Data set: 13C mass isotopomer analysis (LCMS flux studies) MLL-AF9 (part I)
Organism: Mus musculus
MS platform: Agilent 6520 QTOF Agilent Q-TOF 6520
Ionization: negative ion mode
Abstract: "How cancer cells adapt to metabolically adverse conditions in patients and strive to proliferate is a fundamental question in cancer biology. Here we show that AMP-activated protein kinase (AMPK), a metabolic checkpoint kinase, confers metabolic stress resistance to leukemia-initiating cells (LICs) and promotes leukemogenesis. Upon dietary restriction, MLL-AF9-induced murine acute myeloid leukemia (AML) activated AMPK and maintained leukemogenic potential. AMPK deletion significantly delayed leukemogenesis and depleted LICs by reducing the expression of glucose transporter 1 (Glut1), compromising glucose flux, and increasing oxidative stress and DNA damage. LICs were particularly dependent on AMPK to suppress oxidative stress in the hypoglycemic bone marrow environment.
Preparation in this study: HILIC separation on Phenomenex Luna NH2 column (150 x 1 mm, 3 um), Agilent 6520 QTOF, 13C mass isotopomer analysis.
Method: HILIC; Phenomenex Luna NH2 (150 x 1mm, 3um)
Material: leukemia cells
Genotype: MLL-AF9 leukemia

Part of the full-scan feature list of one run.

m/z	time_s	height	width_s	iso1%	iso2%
569.368	188	1.7e3	15	-	-
778.519	188	1.4e3	14	-	-
323.074	188	1.2e3	27	-	-
468.320	189	3.0e3	14	44	-
381.357	189	2.9e3	6	-	-
791.547	189	2.2e3	13	-	-
277.215	189	1.6e3	13	-	-
236.176	189	1.3e3	24	-	-
351.219	190	5.1e3	15	27	20
691.451	190	4.8e3	15	46	-
374.297	190	4.8e3	15	-	-
665.436	190	1.6e3	19	-	-
809.533	190	1.4e3	23	-	-
383.351	191	5.4e3	16	-	-
709.503	191	3.5e3	39	-	-
267.232	191	2.3e3	14	-	-
321.237	191	1.9e3	23	-	-
829.477	191	1.7e3	19	-	-
271.154	191	1.7e3	9	-	-
753.518	191	1.5e3	9	-	-
421.313	191	1.3e3	13	-	-
259.242	191	1.3e3	13	-	-
724.478	191	1.2e3	28	-	-
661.398	192	4.0e3	14	52	27
403.310	192	3.8e3	20	23	-
535.304	192	1.6e3	17	-	-
395.385	192	1.2e3	18	-	-
743.503	193	5.2e3	19	-	-
279.158	193	5.1e3	14	24	-
337.234	193	1.9e3	20	-	-
343.229	193	1.6e3	14	-	-
541.336	193	1.5e3	12	-	-
494.342	193	1.2e3	11	-	-
239.128	194	3.9e3	13	-	-
280.049	194	3.5e3	21	-	-
777.532	194	1.4e3	26	-	-
121.029	195	5.2e3	16	-	-
490.320	195	2.8e3	16	-	-
389.297	195	2.8e3	10	-	-
195.138	195	1.6e3	12	-	-
345.248	195	1.5e3	12	-	-
659.204	195	1.2e3	8	-	-
557.286	196	2.3e3	13	-	-
800.536	196	2.0e3	26	-	-
794.522	197	2.5e3	17	-	-
167.037	197	2.4e3	14	-	-
734.528	197	1.7e3	10	-	-
388.824	197	1.5e3	95	-	-
658.425	197	1.3e3	15	-	-
752.537	198	4.6e3	40	-	-
447.132	198	2.1e3	9	-	-
439.284	198	1.4e3	14	-	-
353.047	199	4.4e3	14	-	-
391.354	199	3.4e3	17	-	-
193.054	199	2.0e3	22	-	-
199.131	199	1.9e3	10	-	-
447.138	199	1.7e3	10	-	-
761.530	199	1.7e3	25	-	-
791.556	199	1.7e3	12	-	-
427.330	199	1.5e3	12	-	-
811.527	199	1.3e3	10	-	-
533.286	200	4.5e3	16	28	-
323.072	200	1.2e3	57	-	-
134.047	201	3.9e3	22	-	-
782.532	201	2.7e3	43	-	-
790.566	201	2.0e3	19	-	-
365.250	201	1.9e3	45	-	-
411.379	201	1.9e3	22	-	-
450.341	202	5.0e3	37	-	-
531.272	202	2.4e3	17	-	-
840.530	202	1.3e3	24	-	-
256.058	203	4.2e3	37	-	-
734.519	203	2.0e3	17	-	-
666.603	203	1.5e3	77	-	-
557.280	203	1.3e3	6	-	-
319.227	204	2.0e3	10	-	-
703.537	204	1.9e3	33	-	-
567.243	204	1.3e3	19	-	-
610.416	204	1.2e3	17	-	-
732.517	205	3.2e3	40	-	-
659.573	205	2.9e3	52	-	-
445.131	205	2.1e3	91	-	-
687.605	205	1.9e3	78	-	-
335.229	205	1.4e3	5	-	-
735.521	206	4.7e3	31	-	-
768.549	206	4.6e3	73	-	-
733.526	206	3.9e3	30	-	-
369.240	206	2.4e3	39	-	-
258.062	206	2.0e3	44	-	-
820.572	206	1.6e3	7	-	-
299.257	207	4.7e3	21	23	-
474.385	207	2.5e3	36	-	-
279.225	207	1.9e3	9	-	-
279.046	207	1.8e3	11	-	-
728.549	207	1.7e3	99	-	-
862.585	207	1.6e3	33	-	-
829.285	207	1.6e3	82	68	-
225.182	207	1.5e3	21	-	-
245.043	207	1.5e3	38	-	-
605.402	207	1.3e3	14	-	-
759.536	208	6.0e3	25	-	-
579.077	208	2.0e3	101	46	-
804.521	208	1.2e3	17	-	-
679.546	208	1.2e3	58	-	-
703.544	209	1.9e3	26	-	-
785.532	209	1.7e3	33	-	-
217.038	210	4.8e3	63	-	-
215.033	210	1.6e3	61	-	-
368.245	210	1.4e3	26	-	-
261.056	210	1.4e3	53	-	-
846.628	211	5.3e3	59	70	45
309.171	211	4.2e3	26	-	-
327.031	211	2.6e3	83	-	-
271.154	211	1.8e3	17	-	-
773.155	211	1.4e3	30	-	-
243.079	211	1.2e3	13	-	-
717.489	211	1.2e3	14	-	-
758.530	212	3.3e3	49	-	-
484.360	213	2.7e3	17	48	-
482.262	213	2.1e3	15	-	-
662.475	213	2.0e3	34	53	-
257.175	214	4.8e3	24	21	-
716.501	214	1.3e3	19	-	-
244.160	215	2.2e3	12	-	-
256.234	215	1.7e3	38	-	-
800.527	215	1.6e3	6	-	-
695.477	215	1.4e3	25	-	-
223.168	216	1.6e3	29	-	-
808.555	216	1.5e3	12	-	-
807.566	216	1.2e3	21	-	-
812.540	217	2.9e3	30	-	-
723.510	217	2.6e3	26	46	-
463.352	217	1.9e3	13	-	-
455.240	217	1.4e3	19	-	-
200.173	217	1.4e3	23	-	-
849.603	217	1.4e3	12	-	-
272.103	217	1.2e3	13	-	-
677.546	218	1.8e3	35	-	-
482.270	218	1.2e3	5	-	-
267.160	219	4.4e3	25	-	-
630.386	219	2.6e3	23	-	-
658.445	219	1.4e3	30	-	-
889.562	219	1.4e3	29	-	-
834.594	219	1.3e3	20	-	-
185.153	220	3.8e3	27	-	-
331.148	220	2.3e3	20	-	-
899.526	220	1.5e3	33	-	-
688.490	221	3.4e3	29	46	-
888.569	221	2.0e3	27	-	-
716.518	221	1.3e3	33	-	-
330.155	221	1.2e3	23	-	-
684.458	221	1.2e3	14	-	-
798.520	222	3.6e3	19	-	-
279.197	222	1.9e3	13	-	-
666.614	222	1.5e3	6	-	-
741.488	223	4.8e3	28	-	-
873.512	223	1.4e3	28	-	-
268.160	223	1.3e3	27	-	-
780.521	224	3.1e3	34	63	-
865.541	224	2.0e3	36	-	-
441.327	224	1.7e3	24	-	-
398.288	224	1.5e3	21	-	-
743.534	224	1.4e3	16	-	-
777.525	224	1.3e3	16	-	-
833.599	225	1.7e3	27	-	-
889.558	225	1.2e3	22	-	-
434.264	225	1.2e3	26	-	-
838.552	226	4.0e3	56	-	-
422.791	226	1.2e3	90	-	-
329.151	227	5.9e3	22	-	-
281.244	227	2.3e3	41	-	-
188.043	227	2.0e3	16	-	-
875.526	227	1.5e3	36	-	-
806.537	228	1.5e3	19	-	-
221.153	229	4.3e3	25	-	-
852.533	229	1.3e3	20	-	-
393.368	230	2.8e3	25	32	-
859.611	230	1.4e3	27	76	-
236.167	230	1.4e3	15	-	-
890.552	230	1.3e3	42	-	-
168.065	231	3.1e3	30	-	-
220.145	231	2.5e3	24	-	-
701.547	231	2.4e3	7	-	-
187.131	231	1.5e3	16	-	-
401.050	231	1.3e3	65	-	-
253.213	231	1.3e3	23	-	-
901.543	232	2.9e3	61	58	-
839.552	232	2.2e3	53	-	-
253.143	232	2.2e3	27	-	-
138.019	232	1.5e3	74	-	-
172.141	232	1.4e3	51	-	-
831.492	232	1.3e3	22	-	-
271.226	233	4.3e3	27	25	-
864.542	233	3.5e3	43	-	-
236.104	233	3.3e3	24	-	-
368.360	233	3.0e3	28	-	-
136.016	233	2.5e3	15	-	-
851.530	233	2.2e3	36	-	-
866.541	233	1.8e3	64	-	-
151.040	234	2.7e3	18	-	-
271.150	234	2.2e3	47	-	-
877.544	234	2.2e3	31	-	-
674.512	234	1.7e3	43	-	-
825.536	234	1.7e3	20	-	-
791.526	235	4.3e3	14	-	-
212.088	235	2.7e3	43	-	-
702.552	235	2.2e3	29	-	-
199.006	235	1.8e3	18	-	-
279.200	235	1.6e3	10	-	-
692.652	235	1.6e3	81	68	-
236.176	235	1.6e3	8	-	-
796.444	235	1.4e3	13	-	-
880.550	235	1.3e3	13	-	-
387.192	236	1.7e3	20	-	-
223.029	236	1.3e3	27	-	-
463.346	237	2.4e3	45	-	-
842.607	237	2.3e3	8	-	-
227.163	237	1.8e3	22	-	-
468.315	237	1.5e3	51	-	-
723.501	237	1.4e3	12	-	-
403.328	237	1.3e3	19	-	-
666.617	237	1.3e3	59	52	-
680.608	237	1.3e3	33	63	-
188.045	238	2.1e3	17	-	-
855.506	238	2.0e3	42	-	-
173.116	239	2.1e3	11	-	-
333.204	239	1.8e3	10	-	-
219.036	239	1.7e3	57	-	-
93.034	239	1.6e3	49	-	-
221.082	239	1.4e3	28	-	-
351.216	240	4.5e3	28	23	15
706.633	240	2.7e3	76	-	-
450.205	240	1.9e3	26	-	-
852.529	240	1.2e3	15	-	-
799.547	241	5.5e3	44	56	-
389.302	241	3.7e3	103	-	-
487.399	242	2.1e3	41	-	-
451.167	242	1.3e3	20	-	-
806.520	243	1.5e3	13	-	-
792.518	244	4.7e3	73	-	-
486.185	244	1.5e3	31	-	-
879.559	245	2.9e3	46	-	-
659.571	245	1.8e3	11	-	-
779.473	245	1.6e3	38	-	-
243.062	245	1.3e3	28	-	-
345.101	246	4.3e3	7	-	-
805.486	246	2.7e3	73	-	-
213.150	246	1.9e3	28	-	-
891.558	246	1.9e3	50	50	-
467.163	247	4.8e3	20	-	-
275.053	247	2.0e3	69	-	-
806.505	247	1.5e3	25	-	-
707.635	247	1.4e3	81	-	-
687.600	247	1.3e3	15	-	-
848.477	247	1.3e3	17	-	-
211.079	248	2.9e3	35	-	-
173.117	248	2.3e3	34	-	-
243.192	248	2.1e3	27	-	-
810.521	248	1.2e3	50	-	-
701.564	249	2.1e3	46	-	-
708.645	249	1.9e3	88	-	-
880.559	250	1.6e3	44	-	-
602.233	250	1.5e3	77	-	-
346.118	250	1.2e3	15	-	-
166.032	251	1.9e3	15	-	-
660.587	251	1.3e3	9	-	-
733.513	251	1.3e3	23	-	-
526.144	252	4.4e3	60	-	-
272.103	252	2.3e3	28	-	-
311.137	252	1.6e3	22	-	-
223.027	252	1.3e3	14	-	-
387.195	252	1.3e3	16	-	-
74.007	253	3.2e3	30	-	-
391.049	253	3.0e3	31	-	-
793.307	253	2.5e3	79	-	-
841.540	253	2.1e3	39	-	-
853.274	253	1.4e3	61	-	-
117.032	253	1.3e3	12	-	-
419.084	253	1.3e3	33	-	-
408.158	254	2.1e3	63	25	-
667.188	254	1.2e3	21	-	-
393.047	254	1.2e3	30	-	-
359.116	255	5.5e3	86	36	-
791.520	255	5.5e3	68	-	-
166.028	255	2.2e3	27	-	-
117.034	255	1.8e3	23	-	-
171.058	255	1.7e3	33	-	-
130.991	255	1.3e3	22	-	-
666.610	255	1.2e3	17	-	-
194.050	256	5.2e3	27	-	-
369.223	256	1.3e3	11	-	-
345.095	257	4.4e3	22	-	-
903.557	257	2.0e3	56	-	-
659.565	257	2.0e3	31	-	-
553.193	257	1.8e3	82	-	-
601.232	258	4.4e3	74	-	-
211.088	259	3.6e3	41	-	-
480.174	259	2.9e3	79	-	-
769.548	259	1.6e3	33	-	-
243.064	259	1.4e3	14	-	-
347.088	259	1.4e3	36	-	-
369.230	259	1.4e3	30	-	-
763.548	260	1.2e3	7	-	-
831.503	261	1.9e3	65	47	-
277.154	261	1.8e3	31	-	-
481.172	261	1.7e3	55	-	-
539.322	261	1.5e3	26	-	-
680.613	261	1.3e3	49	-	-
703.540	261	1.2e3	5	-	-
544.448	262	3.4e3	65	-	-
660.200	262	2.6e3	59	-	-
760.517	262	1.5e3	35	-	-
882.524	263	2.7e3	61	-	-
719.216	263	2.6e3	67	-	-
539.140	263	1.9e3	64	-	-
166.032	263	1.3e3	12	-	-
243.184	264	1.8e3	9	-	-
568.492	264	1.3e3	50	-	-
388.818	264	1.3e3	38	-	-
659.198	265	4.6e3	61	-	-
907.535	265	2.0e3	49	-	-
794.309	265	1.8e3	66	-	-
171.101	265	1.8e3	12	-	-
327.029	265	1.7e3	14	-	-
463.339	265	1.2e3	8	-	-
467.158	266	5.0e3	27	-	-
201.112	266	1.5e3	32	-	-
687.571	266	1.3e3	11	-	-
129.054	266	1.3e3	40	-	-
881.522	267	4.4e3	58	-	-
702.548	267	2.3e3	4	-	-
408.155	267	2.0e3	19	-	-
720.218	267	1.7e3	66	-	-
311.143	267	1.3e3	9	-	-
661.199	268	1.5e3	60	-	-
238.087	268	1.5e3	14	-	-
208.069	268	1.4e3	51	-	-
715.437	268	1.4e3	4	-	-
545.451	268	1.2e3	68	-	-
194.055	270	3.3e3	8	-	-
621.288	270	1.6e3	31	-	-
794.541	270	1.3e3	29	-	-
396.089	270	1.2e3	23	-	-
539.323	271	1.5e3	25	-	-
433.137	271	1.4e3	34	-	-
291.102	271	1.4e3	6	-	-
117.073	272	2.1e3	36	-	-
61.988	272	1.9e3	20	-	-
702.558	272	1.6e3	13	-	-
709.623	272	1.3e3	33	-	-
349.079	272	1.3e3	37	-	-
129.091	273	2.4e3	60	-	-
227.200	273	1.7e3	88	-	-
419.085	273	1.5e3	30	-	-
543.104	273	1.5e3	53	-	-
236.178	273	1.5e3	57	-	-
492.342	274	2.4e3	37	-	-
687.561	274	1.8e3	10	-	-
787.529	274	1.3e3	27	-	-
621.298	275	2.1e3	38	-	-
286.099	276	3.3e3	81	-	-
527.144	276	2.5e3	57	-	-
842.557	276	1.6e3	6	-	-
147.044	277	5.5e3	26	-	-
360.120	277	1.7e3	36	-	-
159.102	277	1.7e3	59	-	-
546.128	280	2.0e3	29	49	-
293.176	280	1.8e3	23	-	-
303.137	280	1.3e3	33	-	-
546.447	281	1.4e3	46	-	-
493.340	281	1.3e3	29	-	-
491.340	282	5.2e3	41	-	-
786.512	283	1.7e3	58	-	-
182.012	284	5.4e3	42	-	-
817.536	285	3.5e3	54	-	-
263.138	285	2.2e3	28	-	-
387.191	285	1.2e3	35	-	-
289.057	286	3.0e3	20	-	-
806.494	286	1.3e3	49	-	-
841.562	287	2.3e3	14	-	-
468.154	288	2.0e3	19	-	-
451.162	288	1.2e3	48	-	-
171.102	289	1.8e3	11	-	-
818.535	290	3.0e3	70	-	-
571.470	290	1.9e3	58	-	-
941.494	290	1.8e3	30	-	-
145.086	291	3.6e3	41	-	-
347.093	291	1.3e3	28	-	-
649.298	292	3.0e3	48	36	-
293.174	292	1.8e3	18	-	-
779.493	292	1.3e3	7	-	-
620.290	293	2.9e3	39	-	-
819.531	293	1.7e3	48	-	-
753.543	293	1.5e3	85	-	-
347.085	293	1.3e3	19	-	-
501.415	295	2.9e3	54	-	-
893.534	295	1.2e3	12	-	-
686.607	296	1.9e3	9	-	-
915.478	296	1.9e3	29	66	-
779.510	296	1.3e3	9	-	-
